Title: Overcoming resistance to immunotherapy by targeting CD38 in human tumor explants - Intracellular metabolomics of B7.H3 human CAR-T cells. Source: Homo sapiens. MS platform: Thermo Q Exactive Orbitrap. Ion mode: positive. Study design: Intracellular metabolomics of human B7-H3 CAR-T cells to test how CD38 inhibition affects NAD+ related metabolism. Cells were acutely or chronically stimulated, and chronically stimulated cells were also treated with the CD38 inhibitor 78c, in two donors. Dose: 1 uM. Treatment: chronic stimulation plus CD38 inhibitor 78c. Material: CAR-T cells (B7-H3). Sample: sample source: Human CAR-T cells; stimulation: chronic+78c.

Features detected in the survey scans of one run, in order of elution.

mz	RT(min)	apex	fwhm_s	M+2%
812.306	17.84	4.7e5	8	-
835.758	17.84	4.2e5	17	-
84.964	17.84	4.1e5	16	-
72.758	17.84	3.1e5	22	-
750.304	17.84	2.7e5	15	-
822.751	17.84	2.5e5	15	-
968.778	17.86	2.1e6	19	-
242.285	17.86	2.0e6	10	-
128.993	17.86	1.6e6	18	-
769.812	17.86	1.5e6	13	-
234.908	17.86	1.4e6	28	-
895.786	17.86	1.3e6	10	-
875.776	17.86	1.2e6	11	-
853.795	17.86	1.2e6	11	-
718.803	17.86	1.1e6	21	-
128.963	17.86	1.0e6	22	-
274.898	17.86	9.7e5	26	-
862.812	17.86	8.3e5	13	-
106.972	17.86	7.8e5	21	-
855.767	17.86	7.3e5	6	-
623.829	17.86	7.0e5	17	-
531.833	17.86	6.7e5	22	-
320.905	17.86	6.3e5	18	-
209.973	17.86	4.6e5	19	-
442.902	17.86	3.9e5	25	-
466.888	17.86	3.6e5	6	-
186.957	17.86	3.4e5	17	-
381.905	17.86	3.3e5	24	-
823.297	17.86	3.0e5	18	-
497.857	17.86	2.9e5	16	-
70.316	17.86	2.8e5	15	-
75.200	17.86	2.8e5	17	-
466.858	17.86	2.4e5	9	-
778.831	17.88	2.0e6	16	-
382.879	17.88	1.7e6	19	-
403.886	17.88	1.5e6	18	-
487.869	17.88	1.1e6	19	-
128.942	17.88	8.9e5	7	-
541.821	17.88	8.2e5	21	-
510.852	17.88	6.5e5	19	-
946.794	17.88	5.2e5	23	-
907.276	17.88	4.5e5	11	-
722.781	17.88	3.9e5	15	-
142.967	17.88	3.8e5	24	-
73.197	17.88	3.2e5	19	-
75.201	17.88	3.2e5	21	-
929.762	17.88	2.8e5	14	-
79.647	17.88	2.3e5	13	-
791.794	17.92	1.4e6	23	-
802.785	17.92	8.8e5	18	-
128.965	17.92	6.9e5	16	-
758.820	17.92	6.9e5	17	-
539.848	17.92	6.3e5	21	-
731.753	17.92	5.9e5	14	-
234.934	17.92	5.4e5	23	-
465.887	17.92	4.8e5	23	-
926.785	17.92	4.5e5	17	-
235.015	17.92	3.7e5	21	-
784.780	17.92	3.3e5	15	-
274.936	17.94	1.1e6	28	-
128.939	17.94	7.9e5	24	-
499.829	17.94	7.2e5	21	-
678.771	17.94	6.9e5	19	-
128.971	17.94	6.3e5	24	-
169.980	17.94	6.1e5	31	-
656.834	17.94	5.2e5	23	-
235.012	17.94	3.4e5	19	-
315.907	17.94	3.3e5	25	-
243.288	17.94	3.2e5	29	-
827.745	17.94	3.1e5	15	-
128.916	17.96	1.4e6	19	-
848.721	17.96	5.6e5	19	-
695.851	17.96	2.6e5	13	-
128.960	17.98	2.2e6	22	-
638.797	17.98	2.3e5	8	-
128.992	18.01	1.2e6	13	-
484.896	18.03	3.4e5	13	-
212.033	18.05	8.1e5	15	-
250.178	18.05	2.6e5	14	-
700.799	18.05	2.2e5	5	-
166.975	18.07	2.2e5	10	-
234.077	18.09	2.1e6	17	7
180.964	18.09	6.0e5	21	-
218.187	18.09	2.1e5	6	-
194.115	18.11	8.4e5	22	-
286.928	18.11	2.9e5	18	-
78.956	18.15	8.0e5	6	-
128.915	18.15	5.4e5	6	-
502.814	18.17	8.3e5	19	-
330.877	18.17	3.0e5	16	-
358.854	18.17	2.4e5	17	-
480.858	18.19	2.9e5	16	-
608.804	18.19	2.9e5	16	-
436.842	18.19	2.8e5	10	-
630.786	18.19	2.5e5	13	-
105.043	18.21	2.1e6	5	-
83.061	18.21	1.6e6	53	-
81.045	18.21	2.3e5	79	-
652.768	18.23	2.5e5	13	-
542.859	18.23	2.4e5	15	-
462.821	18.24	1.4e6	19	-
334.875	18.24	7.8e5	16	-
568.786	18.24	7.6e5	17	-
418.857	18.24	6.5e5	16	-
224.913	18.24	6.3e5	15	-
268.903	18.24	5.2e5	15	-
140.972	18.24	5.1e5	53	-
440.839	18.24	4.7e5	17	-
524.822	18.24	3.7e5	16	-
608.778	18.24	3.1e5	16	-
502.840	18.24	3.0e5	15	-
586.823	18.24	2.9e5	15	-
186.918	18.24	2.5e5	15	-
670.804	18.24	2.4e5	15	-
564.840	18.24	2.3e5	13	-
692.786	18.24	2.2e5	10	-
674.749	18.24	2.1e5	13	-
78.956	18.26	2.1e6	15	-
312.892	18.26	2.9e5	16	-
648.822	18.26	2.1e5	16	-
130.159	18.28	2.1e6	7	-
80.954	18.28	2.1e5	13	-
200.894	18.30	8.6e5	17	-
478.795	18.30	5.0e5	23	-
518.788	18.30	3.2e5	19	-
584.760	18.30	3.0e5	13	-
266.866	18.32	2.2e6	18	14
306.859	18.32	1.7e6	19	-
372.831	18.32	1.0e6	20	-
412.823	18.32	8.0e5	19	-
350.849	18.32	3.1e5	18	-
308.857	18.32	2.2e5	18	-
552.813	18.36	1.8e6	5	-
424.865	18.36	1.7e6	5	-
200.201	18.36	1.5e6	7	-
94.930	18.36	1.0e6	15	-
314.903	18.36	8.6e5	6	-
508.848	18.36	8.3e5	5	-
570.848	18.36	7.2e5	7	-
202.181	18.36	7.2e5	47	-
486.866	18.36	7.1e5	5	-
146.154	18.36	6.9e5	18	-
144.982	18.36	6.7e5	48	-
592.804	18.36	6.3e5	7	-
129.139	18.36	6.0e5	29	-
592.830	18.36	5.7e5	6	-
654.831	18.36	5.0e5	6	-
210.090	18.36	4.8e5	24	-
144.139	18.36	4.7e5	46	-
136.062	18.36	4.2e5	109	-
632.848	18.36	4.0e5	7	-
184.206	18.36	3.6e5	13	-
142.123	18.36	3.3e5	120	-
546.804	18.36	3.3e5	20	-
230.212	18.36	3.1e5	26	-
128.144	18.36	3.1e5	29	-
125.071	18.36	2.8e5	109	-
146.981	18.36	2.8e5	88	-
171.150	18.36	2.7e5	117	-
112.112	18.36	2.7e5	48	-
220.183	18.36	2.6e5	18	-
169.134	18.36	2.5e5	30	-
290.269	18.36	2.5e5	48	-
176.876	18.38	8.8e5	14	-
282.840	18.38	6.0e5	17	-
178.874	18.38	2.2e5	14	-
322.833	18.40	5.6e5	15	-
388.805	18.40	4.6e5	17	-
494.769	18.44	3.4e5	18	-
277.095	18.44	2.1e5	26	-
428.797	18.46	3.4e5	19	-
392.288	18.66	2.4e5	119	-
340.883	18.70	1.9e6	16	-
380.875	18.70	1.2e6	10	-
446.847	18.70	8.7e5	5	-
486.840	18.70	4.7e5	5	-
552.813	18.70	4.1e5	5	-
402.883	18.70	3.1e5	13	-
424.865	18.70	2.8e5	15	-
228.196	18.74	4.7e5	108	-
128.107	18.74	3.7e5	108	-
149.024	18.97	5.5e5	108	-
186.945	19.01	2.7e5	46	-
202.922	19.01	2.2e5	59	-
109.101	19.09	3.5e5	106	-
187.145	19.09	2.5e5	104	-
97.992	19.25	2.8e5	7	-
343.145	19.29	1.1e6	33	-
213.099	19.39	1.1e6	103	-
296.927	19.41	4.9e5	78	-
175.119	19.49	2.5e5	89	-
276.196	19.49	2.1e5	82	-
123.041	19.71	8.4e5	86	-
98.072	19.71	5.1e5	7	-
139.018	19.71	4.5e5	17	-
164.067	19.71	3.6e5	61	-
97.992	19.71	3.2e5	6	-
141.051	19.71	2.1e5	15	-
168.139	19.75	4.6e5	108	-
114.092	19.77	1.7e6	61	-
